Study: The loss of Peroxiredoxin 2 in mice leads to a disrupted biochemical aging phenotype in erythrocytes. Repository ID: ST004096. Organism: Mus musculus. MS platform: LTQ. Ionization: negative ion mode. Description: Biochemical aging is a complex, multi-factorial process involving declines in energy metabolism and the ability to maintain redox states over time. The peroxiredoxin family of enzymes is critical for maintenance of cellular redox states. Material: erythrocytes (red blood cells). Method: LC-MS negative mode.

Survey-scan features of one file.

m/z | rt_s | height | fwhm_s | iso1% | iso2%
175.0 | 38 | 1.7e4 | 4 | - | -
133.0 | 39 | 2.2e5 | 2 | - | -
611.1 | 39 | 9.2e4 | 2 | 26 | -
168.1 | 39 | 1.5e4 | 6 | - | -
195.9 | 39 | 9.2e4 | 2 | - | -
193.8 | 39 | 7.6e4 | 2 | - | -
462.4 | 39 | 7.2e4 | 3 | - | -
181.9 | 39 | 3.8e4 | 2 | - | -
302.9 | 39 | 3.6e4 | 3 | - | -
513.5 | 39 | 2.8e4 | 5 | - | -
329.0 | 39 | 1.8e4 | 2 | - | -
356.4 | 39 | 1.5e4 | 2 | - | -
464.3 | 39 | 4.7e4 | 2 | - | -
460.6 | 39 | 4.2e4 | 2 | - | -
514.7 | 39 | 3.8e4 | 2 | - | -
515.5 | 39 | 3.5e4 | 2 | - | -
141.1 | 39 | 3.4e4 | 2 | - | -
461.8 | 39 | 2.8e4 | 2 | - | -
197.1 | 39 | 2.4e4 | 2 | - | -
512.7 | 39 | 2.3e4 | 6 | - | -
409.2 | 39 | 1.9e4 | 2 | - | -
355.4 | 39 | 1.9e4 | 2 | - | -
354.3 | 39 | 1.7e4 | 2 | - | -
99.2 | 40 | 2.1e5 | 3 | - | -
201.0 | 40 | 3.6e4 | 2 | - | -
199.0 | 40 | 2.8e4 | 2 | - | -
159.0 | 40 | 2.2e4 | 5 | - | -
520.5 | 40 | 1.8e4 | 5 | - | -
119.1 | 40 | 1.6e5 | 1 | - | -
121.0 | 40 | 6.2e4 | 2 | - | -
214.9 | 40 | 5.9e4 | 3 | - | -
213.0 | 40 | 4.5e4 | 2 | - | -
230.9 | 40 | 4.3e4 | 2 | - | -
109.0 | 40 | 3.5e4 | 2 | - | -
111.0 | 40 | 2.9e4 | 1 | - | -
155.0 | 40 | 2.8e4 | 1 | - | -
216.9 | 40 | 2.3e4 | 2 | - | -
254.9 | 40 | 1.4e4 | 2 | - | -
135.1 | 41 | 1.2e5 | 4 | - | -
219.0 | 41 | 5.9e4 | 5 | - | -
